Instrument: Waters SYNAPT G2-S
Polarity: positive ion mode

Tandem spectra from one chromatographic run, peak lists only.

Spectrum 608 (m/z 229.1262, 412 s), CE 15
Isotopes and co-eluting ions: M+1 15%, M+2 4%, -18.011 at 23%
strong (>30%): 106.947 111.000 128.004 151.057 161.136
medium (5-30%): 105.070 109.064 116.977 121.023 127.019 129.067 143.095 153.069 157.104 164.943 167.038 169.107 175.075 201.075 202.199 212.142 223.077

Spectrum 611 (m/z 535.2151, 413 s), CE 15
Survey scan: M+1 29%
strong (>30%): 359.255 360.260
medium (5-30%): 249.946 361.175
weak (<5%): 361.239

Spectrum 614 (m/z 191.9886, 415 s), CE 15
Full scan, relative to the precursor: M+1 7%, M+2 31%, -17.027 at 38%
strong (>30%): 105.072 106.986 107.051 108.996 132.902 133.826 154.028 156.924 165.074 169.073 179.087 189.069

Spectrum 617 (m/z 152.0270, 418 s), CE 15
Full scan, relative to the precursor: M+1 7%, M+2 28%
strong (>30%): 135.044 145.068

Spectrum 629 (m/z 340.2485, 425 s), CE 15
strong (>30%): 105.071 117.070 129.069 131.088 133.102 137.007 137.133 144.108 157.103 161.138 165.022 181.102 185.132 194.066 200.097 213.167 237.169 240.822 266.177 299.155 303.197 328.180

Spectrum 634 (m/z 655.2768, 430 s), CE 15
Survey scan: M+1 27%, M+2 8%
strong (>30%): 655.277
medium (5-30%): 311.887 353.116 415.145 448.924 459.952 481.328 481.706 485.733 489.026 498.906 513.000 522.121 524.239 533.310 540.239 564.171 583.247 587.116 594.288 596.257
weak (<5%): 198.136

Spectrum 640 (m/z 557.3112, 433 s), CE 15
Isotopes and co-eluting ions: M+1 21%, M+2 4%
strong (>30%): 133.100 142.940 144.102 359.216 380.329 478.101 492.271 519.291 546.738 554.044 557.308
medium (5-30%): 147.119 152.994 157.052 163.005 275.108 381.191 382.302 385.224 446.682 479.256 487.682

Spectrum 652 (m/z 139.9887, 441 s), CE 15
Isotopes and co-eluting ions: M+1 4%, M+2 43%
strong (>30%): 102.045

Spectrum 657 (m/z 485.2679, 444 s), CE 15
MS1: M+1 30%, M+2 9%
strong (>30%): 175.153 254.248 309.184 311.063 320.820 322.335 324.775 402.078
medium (5-30%): 112.993 123.968 163.118 199.149 201.162 217.110 267.139 293.105 311.198 311.205 355.218 362.879 415.199 469.378

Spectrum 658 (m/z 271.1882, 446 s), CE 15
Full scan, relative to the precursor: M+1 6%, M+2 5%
strong (>30%): 102.939 105.070 119.083 119.087 121.067 144.995 145.100 147.064 158.098 165.057 167.070 172.112 173.133 191.943 199.147 202.076 213.149 214.069 230.137 253.158 254.105 255.212

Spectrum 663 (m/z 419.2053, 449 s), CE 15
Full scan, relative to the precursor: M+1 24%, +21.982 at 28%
strong (>30%): 106.072 107.989 117.070 130.067 131.086 140.068 147.109 149.126 165.074 217.984 235.007 237.018 242.100 256.846 279.108 293.023 322.042 338.121 410.798 411.878 414.997 419.204

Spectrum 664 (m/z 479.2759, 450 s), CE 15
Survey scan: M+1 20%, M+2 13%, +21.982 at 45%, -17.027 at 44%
strong (>30%): 438.298
medium (5-30%): 117.069 123.057 148.052 186.021 215.899 223.047 254.013 262.193 305.205 307.225 312.769 325.186 363.096 380.822 411.148 412.867 414.268 438.313 439.294 439.302 441.183

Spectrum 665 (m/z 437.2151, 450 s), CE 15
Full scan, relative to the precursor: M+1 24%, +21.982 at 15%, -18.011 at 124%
strong (>30%): 112.990 173.118 175.150 179.072 203.108 210.931 227.176 245.119 261.039 279.806 282.041 305.849 308.782 323.183 342.845 353.285 361.770 362.886 382.049
medium (5-30%): 206.994 228.846 296.058

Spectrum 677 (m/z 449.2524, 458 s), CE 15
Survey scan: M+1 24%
strong (>30%): 221.136 309.263 347.047 393.086 431.233 431.245 432.251 449.250
medium (5-30%): 184.890 185.140 190.052 223.970 246.862 280.086 285.227 325.047 335.082 337.016 338.027 342.252 368.903 369.301

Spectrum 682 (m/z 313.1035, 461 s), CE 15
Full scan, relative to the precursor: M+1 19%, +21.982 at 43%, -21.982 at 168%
strong (>30%): 106.044 140.967 177.088 203.143 238.870 243.145 257.135
medium (5-30%): 106.089 141.068 151.055 156.091 161.095 165.070 190.128 200.143 210.148 230.140 269.108

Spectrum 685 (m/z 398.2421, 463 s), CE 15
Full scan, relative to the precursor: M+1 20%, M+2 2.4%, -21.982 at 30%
strong (>30%): 398.242

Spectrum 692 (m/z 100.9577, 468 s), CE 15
strong (>30%): 100.954

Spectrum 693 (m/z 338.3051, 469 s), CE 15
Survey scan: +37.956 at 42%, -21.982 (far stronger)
strong (>30%): 125.039 135.120 141.017 149.074 149.094 189.866 192.097 219.072 227.183 236.829 243.162 256.823 266.163 267.207 302.081

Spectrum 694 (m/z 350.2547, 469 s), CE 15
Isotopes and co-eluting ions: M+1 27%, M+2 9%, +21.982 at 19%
strong (>30%): 113.044 115.060 115.094 115.118 142.939 182.889 213.024 311.125 348.266
medium (5-30%): 115.056 195.116 210.090 214.109 237.053 334.093

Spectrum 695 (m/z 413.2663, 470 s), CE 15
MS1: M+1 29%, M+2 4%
strong (>30%): 117.074 150.973 306.812 372.169 413.265
medium (5-30%): 189.160 249.834 253.194 283.244 286.090 331.388 375.107 380.261

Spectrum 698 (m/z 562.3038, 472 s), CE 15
strong (>30%): 160.964 187.044 357.206 542.001 550.908 562.301 562.311
medium (5-30%): 131.052 145.923 149.054 212.916 292.147 332.811 369.251 372.171 373.164 395.687 423.398 433.254 462.284 494.163 559.346

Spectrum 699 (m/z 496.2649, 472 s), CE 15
strong (>30%): 200.031 226.952 247.876 261.289 275.134 281.145 281.151 359.076 368.344 370.753 384.829 411.144 433.791 435.185 488.345 496.266
medium (5-30%): 101.072 240.962 251.964 268.864 270.075 383.171

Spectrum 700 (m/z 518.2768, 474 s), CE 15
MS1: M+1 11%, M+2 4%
strong (>30%): 518.272 518.281
medium (5-30%): 287.148
weak (<5%): 105.074 133.100 317.162 322.984 323.132 335.109 358.724 373.124 377.334 393.197 394.007 397.196 402.679 404.765 500.245 514.221 516.134

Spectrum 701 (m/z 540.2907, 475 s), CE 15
strong (>30%): 540.291
medium (5-30%): 523.296
weak (<5%): 147.004 149.030 176.102 197.012 209.074 266.873 281.027 301.223 335.126 339.077 367.190 380.826 396.736 407.200 419.230 437.276 463.254 482.725 500.216 524.269

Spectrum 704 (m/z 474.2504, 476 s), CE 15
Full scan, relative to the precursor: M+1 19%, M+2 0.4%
strong (>30%): 152.996 183.861 345.194 409.706 413.101 442.268 453.451 459.764 474.251
medium (5-30%): 184.885 185.140 189.113 207.120 256.049 270.196 271.189 282.872 293.278 297.028 384.390 438.808 465.207

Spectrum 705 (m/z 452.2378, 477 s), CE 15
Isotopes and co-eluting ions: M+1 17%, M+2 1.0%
strong (>30%): 140.068 398.111 411.214 452.232
medium (5-30%): 162.908 212.891 216.799 258.779 262.174 265.229 280.197 289.081 372.224 373.187 398.805 422.782 434.087 446.782

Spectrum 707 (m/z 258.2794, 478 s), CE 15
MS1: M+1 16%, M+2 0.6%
strong (>30%): 109.007 109.993 133.104 136.933 169.094 169.101 175.098 176.860 178.894 182.096 203.086 204.094 212.120 240.103

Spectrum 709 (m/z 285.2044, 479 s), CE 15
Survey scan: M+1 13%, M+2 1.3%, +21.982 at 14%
strong (>30%): 190.168 269.046 285.203
medium (5-30%): 113.138 128.987 133.852 137.872 141.071 142.930 151.188 195.244 203.124 229.060 238.005 251.270 256.837 262.780 266.140 269.089 269.708 270.938 274.213

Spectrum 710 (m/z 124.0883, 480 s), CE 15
strong (>30%): 124.086

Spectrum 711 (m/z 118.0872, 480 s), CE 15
strong (>30%): 118.089

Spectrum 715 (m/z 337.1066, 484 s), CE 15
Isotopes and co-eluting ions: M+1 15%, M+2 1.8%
strong (>30%): 337.104
medium (5-30%): 112.081 118.062 121.042 137.142 149.848 188.784 189.854 198.867 214.243 224.775 234.040 242.022 243.907 244.090 258.098 263.306 264.990 269.904 279.136 306.681 307.792

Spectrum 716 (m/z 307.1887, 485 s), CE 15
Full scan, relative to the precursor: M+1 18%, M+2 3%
strong (>30%): 101.012 106.144 122.061 124.039 136.075 151.865 157.103 167.004 180.067 182.083 191.083 207.149 208.977 209.874 221.079 224.916 251.869 261.113 292.105 303.946 304.210 307.187

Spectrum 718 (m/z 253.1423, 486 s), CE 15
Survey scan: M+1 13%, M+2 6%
strong (>30%): 169.100 212.072 227.055
medium (5-30%): 114.986 199.141 229.240

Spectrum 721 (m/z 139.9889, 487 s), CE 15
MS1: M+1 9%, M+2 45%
strong (>30%): 100.025 106.887 108.003 109.108 124.873 127.155 133.017 133.861

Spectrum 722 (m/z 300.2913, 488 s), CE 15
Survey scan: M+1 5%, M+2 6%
strong (>30%): 300.293
medium (5-30%): 133.908 154.085 156.898 157.863 158.878 161.112 161.195 169.097 170.176 185.124 187.227 210.864 221.881 240.236 247.206 252.947 255.159 255.797 255.920

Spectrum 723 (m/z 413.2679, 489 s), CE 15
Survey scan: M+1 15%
strong (>30%): 121.103 145.105 175.147 255.118 292.011 374.280
medium (5-30%): 119.086 140.068 157.099 159.118 230.061 269.820 317.151 321.264 326.970 327.120 333.714 339.111 339.198 348.007 374.168 398.794

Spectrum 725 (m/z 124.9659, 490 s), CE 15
strong (>30%): 125.091

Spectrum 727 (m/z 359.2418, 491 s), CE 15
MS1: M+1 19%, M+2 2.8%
strong (>30%): 359.241
weak (<5%): 150.823 157.103 159.813 166.971 250.737 286.716 291.216 294.706 296.197 305.977 311.877 324.133 348.270 352.698

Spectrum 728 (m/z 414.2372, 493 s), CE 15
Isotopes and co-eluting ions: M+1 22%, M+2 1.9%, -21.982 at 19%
strong (>30%): 104.051 234.890 371.242 378.792 396.227 398.829 414.243
medium (5-30%): 211.065 222.891 239.168 397.242

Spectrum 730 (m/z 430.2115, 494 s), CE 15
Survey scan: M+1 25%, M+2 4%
strong (>30%): 192.907 195.121 199.022 201.812 285.076 285.294 315.101 319.082 353.310 412.282

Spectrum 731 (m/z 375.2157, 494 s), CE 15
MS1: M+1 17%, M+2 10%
strong (>30%): 121.044 180.053 200.070 277.144 286.794 290.885 303.139 304.263 338.193 357.230
medium (5-30%): 226.220 287.734

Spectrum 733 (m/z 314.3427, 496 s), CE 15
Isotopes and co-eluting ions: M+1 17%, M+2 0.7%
strong (>30%): 314.342
weak (<5%): 126.854 138.028 159.092 167.821 167.920 168.913 173.832 174.017 208.248 214.810 217.021 220.239 225.053 231.087 270.315 271.107 278.217 283.252 284.054 308.314 311.360

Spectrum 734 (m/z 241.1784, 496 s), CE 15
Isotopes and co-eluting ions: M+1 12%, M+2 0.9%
strong (>30%): 109.066 115.979 144.910 169.080 172.862 187.128 202.917 213.086 218.830 226.104 227.091 229.082

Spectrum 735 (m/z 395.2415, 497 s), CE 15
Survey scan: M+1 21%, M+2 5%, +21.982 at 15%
strong (>30%): 105.072 123.121 134.102 178.176 184.895 184.914 192.113 194.965 199.144 223.114 251.841 252.155 293.085 308.248 353.197 358.145 378.290
medium (5-30%): 395.238

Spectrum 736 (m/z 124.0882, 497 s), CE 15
strong (>30%): 104.019 117.542

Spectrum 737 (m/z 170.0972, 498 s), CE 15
strong (>30%): 128.058 132.083 133.063 142.067 144.082 152.012 152.060 152.065 157.081 168.082 170.095

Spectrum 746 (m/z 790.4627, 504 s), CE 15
strong (>30%): 790.459
weak (<5%): 227.202 262.281 490.831 507.601 519.853 594.688 596.642 609.880 643.946 652.156 657.180 673.719 681.394 684.120 724.573 724.921 726.268 739.423 755.416 758.420 779.396

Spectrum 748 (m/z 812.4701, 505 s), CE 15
strong (>30%): 812.473
weak (<5%): 177.112 323.160 356.106 406.059 509.122 529.270 588.754 597.336 631.813 651.743 684.235 691.271 709.173 732.334 737.066 746.153 746.429 746.446 746.933 791.376 804.012

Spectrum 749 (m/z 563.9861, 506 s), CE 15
strong (>30%): 563.979
medium (5-30%): 189.129 238.111 306.085 307.094 330.840 345.171 364.818 373.143 376.348 407.880 423.120 475.076 479.222 484.942 510.143 530.830 548.730 553.291

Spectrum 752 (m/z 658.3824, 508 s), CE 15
strong (>30%): 658.380
medium (5-30%): 227.202 501.044
weak (<5%): 169.965 179.978 243.121 303.144 306.857 359.072 429.439 476.719 504.283 512.679 520.371 532.251 550.541 551.974 608.007 609.782 628.797 630.145 637.688

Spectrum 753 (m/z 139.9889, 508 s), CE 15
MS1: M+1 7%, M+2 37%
strong (>30%): 100.960

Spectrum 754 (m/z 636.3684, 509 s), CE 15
strong (>30%): 636.364 636.376
medium (5-30%): 227.196 265.098 310.346 344.231 369.946 384.389 425.699 433.452 439.500 456.373 493.104 498.159 546.832 547.780 579.999 593.056 594.007 595.164
weak (<5%): 505.674 563.873

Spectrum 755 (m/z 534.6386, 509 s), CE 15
strong (>30%): 140.086 159.874 172.995 184.891 206.171 224.033 227.200 292.916 311.130 321.139 342.139 369.084 384.843 391.993 424.802 442.759 446.986 475.239 491.218 491.253 492.207 493.309

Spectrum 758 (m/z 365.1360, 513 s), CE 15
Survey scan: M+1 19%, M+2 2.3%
strong (>30%): 206.152 324.325
medium (5-30%): 157.100 166.916 171.158 186.093 193.055 200.219 234.835 255.172 258.875 263.971 264.872 278.269 287.045 317.196 323.131 323.286 343.823 345.685 353.202 355.866

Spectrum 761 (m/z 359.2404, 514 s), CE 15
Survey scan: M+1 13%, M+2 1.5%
strong (>30%): 359.240
medium (5-30%): 119.090 147.109 185.893 211.109 227.108 301.167 342.846
weak (<5%): 103.056 109.012 233.108 268.305 296.343 303.075 304.792 311.178

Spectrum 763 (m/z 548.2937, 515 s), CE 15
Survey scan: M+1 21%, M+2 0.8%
strong (>30%): 548.294
medium (5-30%): 105.974 124.992 170.098 269.297 284.891 297.371 305.111 331.168 331.663 345.303 351.271 365.260 371.867 418.824 449.058 459.068 459.759 463.251 480.706 522.156 532.331

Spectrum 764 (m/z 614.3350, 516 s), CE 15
strong (>30%): 614.336
weak (<5%): 184.887 186.114 202.900 261.258 271.148 297.168 331.178 378.101 397.213 414.665 452.338 454.113 454.223 466.924 478.735 478.934 507.269 538.783 553.276 554.718 560.148

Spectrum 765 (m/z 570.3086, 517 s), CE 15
strong (>30%): 570.309
medium (5-30%): 331.170 419.221
weak (<5%): 186.878 199.095 227.125 244.876 256.229 271.149 283.262 287.153 309.942 332.182 426.768 435.230 451.542 463.247 474.811 477.320 543.651 551.301 554.144

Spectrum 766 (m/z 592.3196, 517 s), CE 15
strong (>30%): 592.321
weak (<5%): 139.071 184.888 229.102 243.121 292.914 324.147 343.165 372.988 377.193 380.782 399.184 410.777 461.778 463.257 521.235 526.783 527.078 555.067 565.529 577.086 586.711

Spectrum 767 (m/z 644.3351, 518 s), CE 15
strong (>30%): 180.898 325.995 337.052 365.139 375.900 380.878 400.759 413.047 435.218 482.756 491.581 495.700 527.261 568.307 610.289 617.757
medium (5-30%): 184.890 185.097 231.123 260.880 298.250 616.020

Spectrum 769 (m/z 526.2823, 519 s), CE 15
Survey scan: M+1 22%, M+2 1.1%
strong (>30%): 526.283
medium (5-30%): 475.433
weak (<5%): 132.845 148.971 152.006 155.067 189.784 221.892 276.820 299.813 328.279 334.084 361.371 377.845 391.200 409.477 411.254 411.427 441.874 473.955 507.958 519.426

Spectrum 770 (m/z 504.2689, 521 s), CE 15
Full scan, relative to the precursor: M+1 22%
strong (>30%): 504.271
medium (5-30%): 118.088 124.081 184.890 185.887 192.038 200.036 207.037 226.831 227.124 304.858 327.103 339.158 343.150 374.994 387.196 427.342 431.335 451.140 485.794 488.503 489.118

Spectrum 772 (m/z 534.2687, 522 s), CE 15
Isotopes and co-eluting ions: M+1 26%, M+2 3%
strong (>30%): 276.729
medium (5-30%): 139.035 147.066 184.890 191.045 250.107 266.873 284.991 300.869 321.250 325.214 338.846 363.770 397.769 401.176 424.194 442.326 445.356 454.105 463.299 496.353 507.280
